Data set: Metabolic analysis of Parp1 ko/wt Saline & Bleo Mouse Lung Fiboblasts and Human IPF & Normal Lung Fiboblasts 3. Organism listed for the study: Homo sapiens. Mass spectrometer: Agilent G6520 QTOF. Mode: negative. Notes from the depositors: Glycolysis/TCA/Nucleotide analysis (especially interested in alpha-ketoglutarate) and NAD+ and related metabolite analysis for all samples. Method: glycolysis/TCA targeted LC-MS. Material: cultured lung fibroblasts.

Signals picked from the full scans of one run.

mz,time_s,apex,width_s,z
774.529,493,6.7e3,18,-
384.246,493,4.4e3,27,1
115.076,494,4.8e3,26,-
760.512,496,8.8e4,17,1
758.496,496,1.2e4,18,1
524.174,496,4.0e3,38,1
638.252,500,4.0e3,31,1
535.152,506,4.6e4,28,1
732.480,506,1.6e4,20,1
305.046,508,1.4e4,43,-
734.494,508,1.2e4,24,1
771.241,508,5.8e3,31,1
267.073,509,5.4e5,40,1
539.137,509,9.5e3,111,1
181.069,510,5.9e3,36,-
242.176,513,6.8e3,44,-
180.066,514,5.4e4,36,-
303.049,514,4.3e4,42,1
192.066,519,4.4e3,32,-
514.283,520,1.0e5,29,1
352.120,523,4.2e3,21,1
392.087,527,4.3e4,23,1
374.036,545,7.2e3,40,-
1126.121,546,1.3e4,31,-
625.065,546,5.4e3,38,-
249.021,547,1.2e5,34,-
501.047,547,1.6e4,40,-
750.080,547,1.2e4,38,-
629.177,547,6.2e3,55,-
126.004,548,8.6e4,36,-
874.093,548,6.7e4,35,-
876.090,548,2.4e4,36,1
1124.122,548,2.4e4,30,-
251.018,548,1.3e4,35,-
1000.109,548,8.0e3,33,-
1061.612,548,6.8e3,29,-
1188.127,548,5.2e3,28,2
1127.124,550,4.1e3,32,1
124.007,551,1.9e6,37,1
628.174,551,2.3e4,56,-
875.094,551,1.7e4,35,-
79.957,551,9.2e3,36,-
250.023,551,8.8e3,35,-
1187.627,551,8.6e3,29,-
1124.620,551,5.0e3,28,1
749.078,552,5.4e4,37,-
999.108,552,2.5e4,32,-
1001.106,552,1.1e4,33,-
1062.110,552,4.8e3,30,2
1125.122,553,1.3e4,30,-
499.050,554,7.7e4,39,1
1186.628,554,7.5e3,28,2
624.064,555,2.9e4,39,-
751.075,555,1.7e4,38,-
626.061,555,7.6e3,38,-
369.227,556,6.7e3,54,1
190.054,557,5.5e3,49,1
166.017,560,1.3e4,30,-
118.050,571,2.0e4,35,-
469.099,572,1.1e4,62,-
271.003,577,5.8e3,54,-
207.069,579,4.0e3,52,-
131.082,582,2.4e4,34,-
174.088,584,2.8e4,34,1
109.040,584,4.3e3,40,-
128.036,588,1.4e4,46,1
147.066,588,4.3e3,46,-
145.061,591,4.7e5,43,-
127.051,591,3.9e4,42,-
790.227,593,4.3e3,65,-
146.064,596,3.0e4,42,-
248.972,603,5.8e3,77,-
365.134,607,5.2e3,35,1
125.003,610,4.7e3,10,-
249.027,610,4.7e3,8,-
465.101,626,7.8e3,23,-
703.188,627,6.2e3,54,1
155.064,627,4.3e3,38,-
701.189,628,1.6e4,49,-
181.965,628,4.2e3,33,-
214.048,631,7.5e4,35,1
140.011,631,4.2e3,35,-
202.052,632,5.8e3,18,-
702.193,632,5.0e3,49,-
154.061,633,4.9e4,38,-
204.066,633,4.4e3,28,1
249.037,639,6.6e3,39,-
247.040,644,1.5e4,45,1
215.046,644,4.7e3,4,-
261.056,644,4.2e3,50,-
189.005,645,5.4e3,36,-
274.005,646,7.1e3,34,-
389.920,646,4.7e3,30,-
215.049,650,4.7e3,10,-
272.006,651,1.9e4,34,-
131.045,652,4.7e4,41,-
113.035,652,9.3e3,41,-
329.964,652,7.1e3,33,-
331.961,652,5.0e3,32,-
447.878,652,4.5e3,29,-
524.298,653,2.5e4,13,1
387.923,653,5.4e3,30,-
114.020,653,5.4e3,40,-
522.282,660,6.2e3,12,1
544.268,664,5.4e3,15,-
958.971,666,1.9e4,66,-
955.971,674,3.2e5,66,1
328.755,674,7.1e3,34,-
270.797,675,2.1e4,32,-
855.976,675,9.6e3,51,-
152.883,675,9.2e3,37,-
150.886,675,8.3e3,34,-
272.794,675,7.0e3,32,-
300.038,675,5.5e3,53,1
208.844,675,4.1e3,33,-
268.800,676,3.1e4,34,-
94.925,676,1.2e4,43,-
210.841,676,5.5e3,37,-
386.713,676,5.1e3,28,-
564.582,676,4.7e3,32,-
266.803,677,1.9e4,35,-
221.012,677,9.3e3,12,1
199.037,677,8.1e3,12,-
796.417,677,5.8e3,27,1
187.042,677,4.9e3,12,-
293.033,677,4.0e3,7,1
326.758,678,8.2e3,35,-
442.675,678,7.5e3,31,-
324.761,678,5.1e3,30,-
500.633,679,6.8e3,30,-
558.591,679,6.5e3,30,-
384.717,679,4.7e3,28,-
92.928,680,1.8e4,43,-
444.672,680,9.6e3,27,-
502.630,680,9.5e3,29,-
562.586,680,8.1e3,30,-
504.627,680,6.9e3,31,-
446.669,680,5.5e3,29,-
618.547,680,5.2e3,25,1
792.423,680,5.0e3,26,1
678.502,680,4.0e3,24,1
560.589,681,9.3e3,30,-
794.420,681,7.2e3,26,1
798.414,681,4.3e3,26,-
218.103,682,6.5e4,10,1
146.982,682,2.0e4,16,1
254.079,682,4.5e3,10,1
1010.025,683,2.9e4,16,1
189.040,683,1.9e4,9,1
171.027,684,1.8e4,24,-
185.043,685,4.7e3,9,-
128.034,687,2.0e4,17,-
185.993,688,4.1e3,14,-
201.037,689,1.8e4,6,1
89.024,689,6.5e3,20,-
215.052,689,4.0e3,7,-
152.995,692,7.0e3,18,-
118.969,693,9.8e3,89,-
210.038,693,5.0e3,14,-
338.936,694,5.1e3,44,-
280.977,702,9.3e3,68,-
116.972,703,2.8e4,81,-
362.980,705,1.4e4,65,-
420.938,705,4.2e3,50,-
715.028,706,6.6e3,51,-
388.028,706,5.1e3,61,-
526.985,708,8.0e3,60,-
608.987,708,6.5e3,55,1
306.025,709,4.8e3,67,-
690.985,709,4.7e3,50,-
59.014,710,4.5e4,108,-
446.980,710,4.2e3,58,-
633.030,711,9.7e3,52,-
444.982,712,1.1e4,63,-
364.978,712,5.4e3,65,-
305.022,715,4.6e4,71,-
387.024,715,4.2e4,61,-
223.019,716,2.4e4,79,-
469.027,717,2.3e4,57,1
551.029,718,1.5e4,56,1
141.016,721,2.4e5,103,-
142.019,725,1.2e4,103,-
173.103,732,4.1e3,67,-
427.016,736,4.3e3,82,1
345.014,737,7.1e3,96,1
410.986,743,4.4e3,80,-
207.069,751,5.5e3,94,1
135.029,753,5.6e3,35,-
175.042,758,1.1e4,94,-
451.089,768,1.7e4,33,1
450.090,768,4.3e3,34,-
245.042,770,3.3e4,16,1
195.050,778,7.1e3,16,1
286.060,779,4.9e3,14,1
308.098,789,7.3e3,15,-
226.012,795,1.7e4,22,-
142.998,797,3.0e4,26,1
226.996,798,8.4e4,22,-
99.008,798,2.5e4,21,1
191.019,798,8.5e3,20,-
181.010,798,5.1e3,28,-
190.035,798,5.0e3,21,-
173.008,799,2.9e4,25,1
228.993,799,2.8e4,21,-
208.985,799,1.6e4,26,1
228.004,799,1.1e4,24,-
175.024,800,1.0e5,17,1
129.019,800,1.3e4,20,1
115.003,800,8.6e3,17,-
112.987,801,1.5e4,22,1
57.035,801,5.5e3,21,-
111.008,802,6.7e3,22,-
87.008,802,4.4e3,17,-
151.025,805,8.4e4,28,1
324.092,811,1.9e4,15,-
145.097,815,8.5e3,50,-
176.983,823,4.2e3,84,-
333.058,831,4.6e3,15,-
211.970,846,9.7e3,16,-
175.029,847,8.8e3,16,1
388.970,847,4.6e3,11,-
189.988,848,1.0e4,19,-
236.014,849,8.6e3,18,1
154.011,850,2.4e4,19,1
331.012,851,2.9e4,14,-
346.998,851,4.1e3,16,-
641.050,852,7.8e3,11,1
508.013,852,4.5e3,14,1
287.049,853,1.2e5,14,1
309.030,853,3.0e4,14,1
442.067,853,2.3e4,12,1
464.049,853,9.0e3,12,1
214.032,853,8.8e3,16,1
132.029,854,4.0e5,16,1
486.030,854,1.5e4,13,1
88.040,854,1.1e4,15,1
663.031,854,6.8e3,12,1
115.003,855,1.7e4,17,1
114.019,855,6.1e3,17,-
167.020,858,3.9e4,13,-
500.047,861,6.3e3,8,1
323.046,862,2.1e4,11,1
301.064,863,5.1e4,12,1
514.062,865,6.6e3,11,1
146.045,869,6.2e5,18,1
128.035,869,6.2e4,18,-
168.027,869,4.5e4,26,-
228.048,869,7.8e3,23,-
338.065,869,5.8e3,17,-
250.030,869,4.7e3,28,1
129.035,869,4.5e3,19,1
315.080,870,1.0e5,16,1
359.043,871,2.4e4,19,1
331.053,871,4.0e3,12,-
337.062,872,4.3e4,18,-
528.078,872,9.7e3,17,1
102.055,873,6.5e3,17,-
550.059,873,5.0e3,18,1
206.001,876,5.6e3,26,-
204.004,879,1.6e4,27,1
645.448,879,4.5e3,31,-
225.986,882,8.1e3,27,-
160.061,887,1.0e4,14,1
903.459,889,4.5e3,26,2
242.079,897,2.3e4,20,-
168.041,898,3.7e4,21,1
142.998,899,4.1e3,68,-
218.034,900,7.5e3,22,1
445.051,931,1.6e4,13,1
303.011,932,1.8e4,13,1
288.119,932,9.6e3,12,-
444.030,932,6.7e3,11,-
222.014,932,6.4e3,16,1
460.004,932,5.0e3,11,-
140.011,933,1.3e5,15,-
281.030,933,1.5e4,11,1
318.986,933,1.2e4,14,1
217.989,933,5.9e3,19,-
481.985,933,4.5e3,13,-
78.959,934,1.7e4,16,-
197.969,935,8.8e3,22,-
274.103,935,5.7e3,13,1
241.058,937,5.8e3,16,-
213.943,938,4.3e3,21,-
418.066,945,5.7e3,23,-
419.062,947,2.2e4,24,1
437.073,952,9.0e3,33,1
386.015,968,4.4e3,29,-
328.057,972,4.7e4,24,1
695.077,972,4.3e3,19,1
635.140,973,1.8e4,16,1
272.088,973,1.8e4,19,1
651.113,973,1.4e4,15,1
673.096,973,8.6e3,17,1
306.076,974,4.6e5,19,1
657.122,974,6.1e3,17,-
128.034,974,4.5e3,22,-
143.045,975,5.1e3,19,-
344.031,978,3.5e4,24,1
401.989,979,6.3e3,28,1
248.972,986,9.3e3,32,-
174.040,1004,2.0e4,10,-
161.045,1004,5.9e3,10,1
175.041,1004,5.6e3,183,-
172.957,1005,4.5e3,36,-
147.029,1009,1.3e4,12,1
613.138,1011,1.2e4,14,1
135.026,1013,5.8e3,17,-
133.013,1014,1.9e5,16,1
115.003,1015,4.0e4,18,-
300.048,1015,8.1e3,25,1
629.132,1015,5.9e3,15,1
71.014,1017,7.5e3,17,-
96.969,1023,1.3e4,33,-
229.011,1024,7.0e4,17,1
171.006,1024,2.7e4,14,1
332.044,1024,1.5e4,13,1
459.029,1024,6.0e3,13,1
278.033,1026,5.7e3,13,1
138.979,1027,6.5e3,30,-
265.041,1029,1.0e4,17,-
489.039,1029,8.1e3,17,1
326.981,1029,6.8e3,15,1
357.086,1030,4.9e3,27,1
261.040,1031,6.3e3,11,-
289.032,1034,3.3e4,17,-
290.034,1034,1.2e4,17,1
563.064,1034,5.1e3,21,1
784.147,1034,4.9e3,14,1
549.060,1035,5.9e3,13,1
378.970,1035,4.9e3,17,-
606.072,1036,1.2e5,17,1
356.990,1037,1.9e4,16,1
259.022,1038,1.6e5,21,1
519.050,1038,1.8e4,14,-
394.945,1038,6.2e3,19,-
316.980,1038,4.9e3,24,-
302.532,1039,9.7e3,19,-
628.054,1039,9.2e3,22,-
557.006,1039,8.1e3,15,-
541.031,1039,4.8e3,16,1
199.001,1040,5.5e3,18,-
261.031,1041,4.0e3,8,-
146.045,1042,7.7e3,14,-
644.028,1043,1.4e4,23,-
332.954,1043,6.8e3,22,-
168.990,1043,4.5e3,53,-
322.043,1046,2.2e4,13,-
565.046,1048,7.8e4,14,1
603.001,1048,1.4e4,13,1
587.026,1048,7.8e3,13,1
425.078,1050,1.4e4,13,1
346.054,1051,4.9e4,13,1
323.028,1052,2.8e4,13,-
275.087,1053,1.3e4,13,-
444.029,1054,4.5e3,16,-
254.980,1055,7.8e3,12,1
154.932,1070,4.2e3,35,-
216.928,1075,1.1e4,34,-
352.859,1077,5.4e3,34,-
198.917,1078,4.7e3,34,-
330.878,1079,9.2e3,31,-
176.936,1080,1.0e4,31,-
170.902,1082,4.6e3,43,-
232.902,1083,2.0e4,33,-
174.946,1083,1.9e4,41,-
194.946,1083,1.2e4,32,-
466.809,1083,5.0e3,29,-
214.892,1083,4.6e3,34,-
314.902,1083,4.3e3,31,-
368.833,1084,6.8e3,30,-
991.285,1096,7.3e3,15,1
826.068,1096,6.5e3,15,3
825.904,1096,4.6e3,16,3
991.684,1097,9.5e3,16,-
991.885,1097,7.8e3,15,-
747.072,1097,5.5e3,14,-
992.084,1097,4.8e3,16,-
991.484,1099,9.1e3,17,1
785.028,1099,8.3e3,15,1
822.985,1099,4.2e3,16,1
611.143,1100,1.7e5,15,1
134.894,1100,4.8e3,16,-
769.055,1100,4.1e3,13,1
272.088,1101,5.8e3,16,1
649.098,1102,5.9e4,15,1
305.067,1102,3.7e4,15,2
633.124,1102,1.4e4,16,1
671.079,1103,8.8e3,16,-
709.036,1104,6.0e3,17,1
687.054,1105,2.0e4,15,1
725.009,1106,8.1e3,17,1
362.049,1111,2.7e4,13,1
400.004,1111,4.9e3,13,1
347.039,1129,5.1e4,15,1
384.994,1130,1.4e4,15,1
271.999,1152,8.1e3,17,-
197.039,1153,9.1e3,16,-
111.008,1153,4.5e3,16,-
191.019,1154,1.0e5,15,1
